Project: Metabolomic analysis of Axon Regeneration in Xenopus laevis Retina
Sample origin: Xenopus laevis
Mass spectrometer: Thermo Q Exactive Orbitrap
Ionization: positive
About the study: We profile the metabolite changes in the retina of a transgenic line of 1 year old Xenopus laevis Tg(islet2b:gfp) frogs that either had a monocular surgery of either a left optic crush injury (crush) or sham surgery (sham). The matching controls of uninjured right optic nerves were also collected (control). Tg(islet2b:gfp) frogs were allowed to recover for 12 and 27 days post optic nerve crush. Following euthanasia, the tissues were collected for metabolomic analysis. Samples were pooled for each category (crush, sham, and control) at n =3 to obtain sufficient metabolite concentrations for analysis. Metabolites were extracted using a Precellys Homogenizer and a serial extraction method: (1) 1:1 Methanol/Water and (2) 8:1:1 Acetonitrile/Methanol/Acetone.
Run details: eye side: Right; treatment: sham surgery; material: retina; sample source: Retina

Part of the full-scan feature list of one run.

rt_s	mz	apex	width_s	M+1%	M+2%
23	285.327	1.6e5	4	-	-
23	212.149	1.6e5	4	-	-
23	251.184	1.5e5	4	-	-
23	233.078	1.5e5	4	-	-
27	284.341	1.7e5	7	-	-
29	631.299	2.0e6	5	35	46
29	597.338	1.9e6	4	30	-
29	641.364	1.9e6	5	33	-
29	365.156	1.9e6	4	14	-
29	144.982	1.9e6	4	-	-
29	318.278	1.8e6	4	20	-
29	553.312	1.8e6	4	34	-
29	587.273	1.8e6	5	36	33
29	313.197	1.8e6	4	-	-
29	493.312	1.8e6	4	35	-
29	196.205	1.8e6	4	14	-
29	522.318	1.8e6	4	44	34
29	331.208	1.7e6	4	17	-
29	393.208	1.7e6	4	25	-
29	698.422	1.6e6	4	33	24
29	326.377	1.6e6	4	26	-
29	116.107	1.6e6	5	-	-
29	664.461	1.6e6	4	38	-
29	296.294	1.6e6	4	15	-
29	409.182	1.6e6	5	22	-
29	476.305	1.6e6	4	-	-
29	126.128	1.6e6	5	-	-
29	675.325	1.5e6	5	31	35
29	328.232	1.5e6	6	6	-
29	270.278	1.4e6	5	-	-
29	321.130	1.4e6	5	29	-
29	69.045	1.3e6	4	-	-
29	342.336	1.3e6	5	19	-
29	543.247	1.3e6	5	-	-
29	453.208	1.3e6	4	-	-
29	312.289	1.3e6	5	16	-
29	527.273	1.2e6	4	30	30
29	509.286	1.2e6	5	-	-
29	449.286	1.2e6	5	-	-
29	153.138	1.2e6	6	-	-
29	497.234	1.2e6	6	-	-
29	483.247	1.2e6	5	33	31
29	537.338	1.2e6	4	35	-
29	444.331	1.1e6	4	23	-
29	141.138	1.1e6	4	-	-
29	119.118	1.1e6	6	-	-
29	437.234	1.1e6	4	21	-
29	478.292	1.1e6	5	-	-
29	368.424	1.1e6	4	-	-
29	215.125	1.1e6	5	-	-
29	708.487	1.1e6	5	48	-
29	146.980	1.1e6	5	-	-
29	277.104	1.1e6	5	-	-
29	685.390	1.1e6	5	22	-
29	240.180	1.0e6	6	-	-
29	81.045	1.0e6	5	-	-
29	130.159	1.0e6	4	-	-
29	242.284	1.0e6	4	-	-
29	581.364	1.0e6	4	30	-
29	371.091	1.0e6	5	15	-
29	212.149	1.0e6	5	-	-
29	160.133	1.0e6	6	-	-
29	472.362	9.7e5	4	31	-
29	719.352	9.7e5	5	39	-
29	182.190	9.6e5	4	-	-
29	111.092	9.6e5	4	-	-
29	615.325	8.6e5	6	33	22
29	132.003	8.4e5	4	-	-
29	348.325	8.3e5	5	25	-
29	208.117	8.2e5	5	-	-
29	285.327	8.2e5	5	-	-
29	195.122	8.2e5	6	-	-
29	742.448	8.1e5	4	40	33
29	330.314	8.1e5	3	-	-
29	302.283	8.0e5	6	-	-
29	233.078	7.9e5	3	-	-
29	366.291	7.8e5	5	-	-
29	314.304	7.8e5	5	-	-
29	95.061	7.7e5	4	-	-
29	87.092	7.6e5	5	-	-
29	571.299	7.6e5	4	36	28
29	308.242	7.4e5	5	-	-
29	312.362	7.4e5	6	-	-
29	313.320	7.3e5	5	-	-
29	462.297	7.2e5	6	-	-
29	506.323	7.2e5	5	-	-
29	372.258	7.1e5	6	-	-
29	387.086	7.1e5	5	-	-
29	763.377	7.1e5	3	-	-
29	729.417	7.0e5	6	-	-
29	338.260	6.9e5	6	-	-
29	516.388	6.8e5	4	27	-
29	439.221	6.8e5	5	-	-
29	481.261	6.7e5	4	-	-
29	520.331	6.5e5	4	27	-
29	659.352	6.5e5	5	-	-
29	255.156	6.4e5	6	-	-
29	127.123	6.4e5	6	-	-
29	123.079	6.3e5	5	-	-
29	368.351	6.2e5	5	-	-
29	374.341	6.1e5	6	-	-
29	158.154	6.1e5	5	-	-
29	108.081	6.0e5	5	-	-
29	270.315	5.9e5	6	-	-
29	239.148	5.8e5	6	-	-
29	340.320	5.8e5	5	-	-
29	91.054	5.7e5	6	-	-
29	495.089	5.7e5	6	-	-
29	625.391	5.7e5	5	-	-
29	254.283	5.7e5	3	-	-
29	400.305	5.7e5	6	-	-
29	428.336	5.7e5	6	-	-
29	114.128	5.6e5	4	-	-
29	669.416	5.4e5	6	-	-
29	129.138	5.4e5	3	-	-
29	296.242	5.3e5	6	-	-
29	786.474	5.1e5	6	36	-
29	173.078	5.1e5	7	-	-
29	405.260	5.0e5	6	-	-
29	116.143	5.0e5	5	-	-
29	268.211	4.9e5	6	-	-
29	71.082	4.9e5	6	-	-
29	336.273	4.9e5	6	-	-
29	280.299	4.8e5	3	-	-
29	150.127	4.8e5	3	-	-
29	425.286	4.7e5	6	-	-
29	144.138	4.7e5	3	-	-
29	183.162	4.5e5	5	-	-
29	202.180	4.5e5	5	-	-
29	100.112	4.5e5	6	-	-
29	193.181	4.4e5	3	-	-
29	272.294	4.4e5	5	-	-
29	251.185	4.3e5	6	-	-
29	550.349	4.3e5	5	-	-
29	120.081	4.3e5	3	-	-
29	560.414	4.2e5	6	37	-
29	228.232	4.1e5	3	-	-
29	285.289	4.1e5	5	-	-
29	188.164	4.1e5	5	-	-
29	564.357	4.1e5	6	-	-
29	271.274	4.0e5	6	-	-
29	172.169	4.0e5	3	-	-
29	222.169	4.0e5	6	-	-
29	752.514	3.9e5	5	21	-
29	186.185	3.9e5	5	-	-
29	480.289	3.9e5	6	-	-
29	479.094	3.8e5	6	-	-
29	545.244	3.8e5	6	-	-
29	405.052	3.8e5	3	-	-
29	200.200	3.7e5	3	-	-
29	205.191	3.7e5	6	-	-
29	303.141	3.7e5	8	-	-
29	94.065	3.6e5	6	-	-
29	280.190	3.6e5	3	-	-
29	342.101	3.5e5	6	-	-
29	121.974	3.5e5	5	-	-
29	115.123	3.4e5	5	-	-
29	258.278	3.4e5	5	-	-
29	74.072	3.4e5	6	-	-
29	416.284	3.4e5	7	-	-
29	174.149	3.3e5	3	-	-
29	121.016	3.3e5	5	-	-
29	210.133	3.2e5	3	-	-
29	169.170	3.2e5	6	-	-
29	326.253	3.2e5	4	-	-
29	604.440	3.2e5	6	-	-
29	97.076	3.1e5	6	-	-
29	389.250	3.0e5	5	-	-
29	703.377	3.0e5	6	-	-
29	299.305	2.9e5	6	-	-
29	356.315	2.9e5	8	-	-
29	250.201	2.9e5	6	-	-
29	585.287	2.9e5	3	-	-
29	340.356	2.9e5	6	-	-
29	106.065	2.8e5	3	-	-
29	101.108	2.8e5	5	-	-
29	214.216	2.8e5	5	-	-
29	172.133	2.7e5	6	-	-
29	183.149	2.6e5	3	-	-
29	141.102	2.6e5	5	-	-
29	460.310	2.6e5	7	-	-
29	525.287	2.5e5	5	-	-
29	350.165	2.4e5	6	-	-
29	474.290	2.3e5	6	-	-
29	508.320	2.3e5	3	-	-
29	90.092	2.2e5	6	-	-
29	368.288	2.2e5	6	-	-
29	340.393	2.2e5	6	-	-
29	276.268	2.2e5	6	-	-
29	75.094	2.0e5	3	-	-
29	158.117	2.0e5	6	-	-
29	407.049	1.9e5	3	-	-
29	511.084	1.9e5	3	-	-
29	424.362	1.8e5	6	-	-
29	608.383	1.8e5	3	-	-
29	209.201	1.7e5	3	-	-
29	85.076	1.7e5	3	-	-
29	638.401	1.7e5	7	-	-
29	74.096	1.6e5	7	-	-
29	129.102	1.6e5	6	-	-
29	117.102	1.6e5	4	-	-
31	87.707	2.3e5	9	-	-
31	87.706	2.0e5	8	-	-
31	87.710	1.7e5	8	-	-
31	87.709	1.7e5	5	-	-
34	217.104	1.5e6	3	-	-
35	698.422	1.1e6	5	43	39
35	318.278	1.1e6	5	-	-
35	115.123	1.1e6	4	-	-
35	453.208	1.0e6	5	-	-
35	69.045	1.0e6	8	-	-
35	95.061	9.1e5	5	-	-
35	543.247	9.1e5	4	46	39
35	270.278	8.7e5	5	-	-
35	685.390	7.7e5	4	43	-
35	571.299	7.5e5	5	33	41
35	348.325	7.0e5	5	32	-
35	314.304	7.0e5	5	-	-
35	719.351	7.0e5	10	58	-
35	615.325	5.0e5	5	29	30
35	516.388	4.9e5	8	-	-
35	313.320	4.8e5	5	-	-
35	368.351	4.8e5	13	-	-
35	428.335	4.6e5	5	-	-
35	71.082	4.2e5	5	-	-
35	81.988	4.2e5	5	-	-
35	789.394	4.1e5	6	-	-
35	564.357	4.1e5	5	-	-
35	541.260	4.1e5	9	-	-
35	121.974	4.0e5	14	-	-
35	560.414	3.6e5	5	-	-
35	789.409	3.0e5	5	-	-
35	525.286	2.8e5	7	-	-
35	830.499	2.6e5	9	-	-
35	594.374	2.6e5	12	-	-
35	604.439	2.6e5	4	-	-
35	134.096	2.6e5	9	-	-
35	608.383	2.5e5	8	-	-
35	87.711	2.4e5	4	-	-
35	773.442	2.3e5	9	-	-
35	550.627	2.0e5	5	-	-
35	511.084	2.0e5	9	-	-
35	796.538	1.8e5	7	-	-
35	569.312	1.7e5	4	-	-
36	118.123	2.0e6	5	-	-
36	346.309	1.9e6	5	29	-
36	365.156	1.9e6	4	17	-
36	118.086	1.9e6	4	-	-
36	597.338	1.9e6	4	36	-
36	432.279	1.9e6	8	17	-
36	493.312	1.8e6	4	31	-
36	553.312	1.7e6	5	24	-
36	144.982	1.7e6	5	-	-
36	155.144	1.7e6	5	-	-
36	488.356	1.7e6	8	24	-
36	587.273	1.6e6	4	25	36
36	313.197	1.6e6	4	14	-
36	522.318	1.6e6	5	28	36
36	654.396	1.6e6	6	36	35
36	228.268	1.6e6	4	16	-
36	326.377	1.6e6	4	19	-
36	631.299	1.5e6	5	32	31
36	409.182	1.5e6	4	14	-
36	328.232	1.5e6	4	14	-
36	664.461	1.4e6	5	26	-
36	331.208	1.4e6	5	16	-
36	393.208	1.4e6	6	35	-
36	277.113	1.4e6	5	21	-
36	527.273	1.4e6	5	21	35
36	449.286	1.4e6	4	27	-
36	296.294	1.3e6	4	21	-
36	116.107	1.3e6	4	-	-
36	641.364	1.3e6	5	30	-
36	215.125	1.2e6	4	-	-
36	675.325	1.2e6	4	29	-
36	444.330	1.2e6	4	30	-
36	119.118	1.1e6	5	-	-
36	126.128	1.1e6	4	-	-
36	240.180	1.1e6	10	-	-
36	476.305	1.1e6	8	31	-
36	483.247	1.1e6	5	24	25
36	537.338	1.1e6	4	37	-
36	312.289	1.1e6	5	-	-
36	342.335	1.0e6	5	22	-
36	153.138	9.6e5	5	-	-
36	366.291	9.6e5	4	-	-
36	123.079	9.5e5	4	-	-
36	141.138	9.4e5	4	-	-
36	509.286	9.4e5	5	34	-
36	196.205	9.4e5	8	-	-
36	277.104	8.9e5	9	-	-
36	437.234	8.9e5	5	26	-
36	520.331	8.9e5	4	18	-
36	581.364	8.7e5	5	27	-
36	478.291	8.6e5	6	26	43
36	212.149	8.5e5	4	-	-
36	130.159	8.3e5	4	-	-
36	472.362	8.2e5	8	33	-
36	81.045	8.2e5	4	-	-
36	708.487	8.2e5	5	43	-
36	208.117	8.2e5	4	-	-
36	371.091	8.1e5	5	-	-
36	121.016	7.8e5	5	-	-
36	111.092	7.8e5	8	-	-
36	233.078	7.7e5	4	-	-
36	368.424	7.5e5	5	31	-
36	160.133	7.5e5	5	-	-
36	146.980	7.4e5	5	-	-
36	321.130	7.4e5	8	26	-
36	497.234	7.4e5	5	-	-
36	132.003	7.3e5	5	-	-
36	372.258	7.0e5	6	21	-
36	285.327	6.8e5	5	-	-
36	173.078	6.8e5	9	-	-
36	158.154	6.7e5	6	-	-
36	330.314	6.6e5	7	-	-
36	465.260	6.6e5	4	-	-
36	387.086	6.6e5	7	-	-
36	100.112	6.5e5	4	-	-
36	499.220	6.5e5	9	-	-
36	242.283	6.3e5	6	-	-
36	302.283	6.1e5	9	-	-
36	195.122	6.1e5	5	-	-
36	338.260	6.1e5	4	-	-
36	251.184	6.1e5	4	-	-
36	506.323	6.1e5	8	-	-
36	742.448	6.0e5	5	69	31
36	340.320	5.8e5	6	-	-
36	255.156	5.5e5	6	-	-
36	280.299	5.4e5	9	-	-
36	400.304	5.3e5	4	-	-
36	218.107	5.3e5	6	-	-
36	114.128	5.2e5	5	-	-
36	94.065	5.2e5	9	-	-
36	308.242	5.2e5	9	-	-
36	312.361	5.2e5	5	-	-
36	285.289	5.2e5	4	-	-
36	786.474	5.1e5	4	56	-
36	425.286	5.1e5	5	-	-
36	91.054	5.0e5	4	-	-
36	405.052	5.0e5	4	-	-
36	414.335	5.0e5	6	-	-
36	481.260	4.9e5	5	-	-
36	200.200	4.9e5	9	-	-
36	405.260	4.8e5	6	-	-
36	763.377	4.7e5	5	-	-
36	270.314	4.6e5	6	-	-
36	254.283	4.6e5	13	-	-
36	296.242	4.6e5	12	-	-
36	336.273	4.4e5	7	-	-
36	439.221	4.4e5	7	-	-
36	172.169	4.4e5	13	-	-
36	462.296	4.3e5	6	-	-
36	729.416	4.3e5	6	-	-
36	129.138	4.3e5	8	-	-
36	136.112	4.3e5	13	-	-
36	150.127	4.2e5	5	-	-
36	239.148	4.2e5	9	-	-
36	625.390	4.0e5	6	41	-
36	669.416	4.0e5	4	-	-
36	752.513	3.9e5	5	55	-
36	101.108	3.9e5	5	-	-
36	205.191	3.9e5	5	-	-
36	342.101	3.8e5	10	-	-
36	659.351	3.8e5	4	-	-
36	479.094	3.8e5	6	-	-
36	703.377	3.8e5	4	-	-
36	202.180	3.7e5	7	-	-
36	299.305	3.7e5	5	-	-
36	389.249	3.6e5	4	-	-
36	434.265	3.5e5	6	-	-
36	228.231	3.5e5	13	-	-
36	550.349	3.5e5	12	-	-
36	188.164	3.4e5	13	-	-
36	127.123	3.4e5	8	-	-
36	268.211	3.4e5	14	-	-
36	416.284	3.3e5	12	-	-
36	214.216	3.3e5	7	-	-
36	120.081	3.2e5	5	-	-
36	106.065	3.2e5	8	-	-
36	156.042	3.1e5	5	-	-
36	356.315	3.1e5	9	-	-
36	97.076	3.1e5	12	-	-
36	210.133	3.1e5	4	-	-
36	165.138	3.1e5	10	-	-
36	193.181	3.1e5	5	-	-
36	87.712	3.0e5	4	-	-
36	122.096	3.0e5	12	-	-
36	258.278	3.0e5	5	-	-
36	174.148	3.0e5	4	-	-
36	391.192	3.0e5	4	-	-
36	495.089	3.0e5	6	-	-
36	206.102	2.8e5	8	-	-
36	272.294	2.8e5	7	-	-
36	271.273	2.7e5	5	-	-
36	250.200	2.7e5	12	-	-
36	155.154	2.7e5	14	-	-
36	169.169	2.7e5	5	-	-
36	148.096	2.7e5	13	-	-
36	368.288	2.6e5	9	-	-
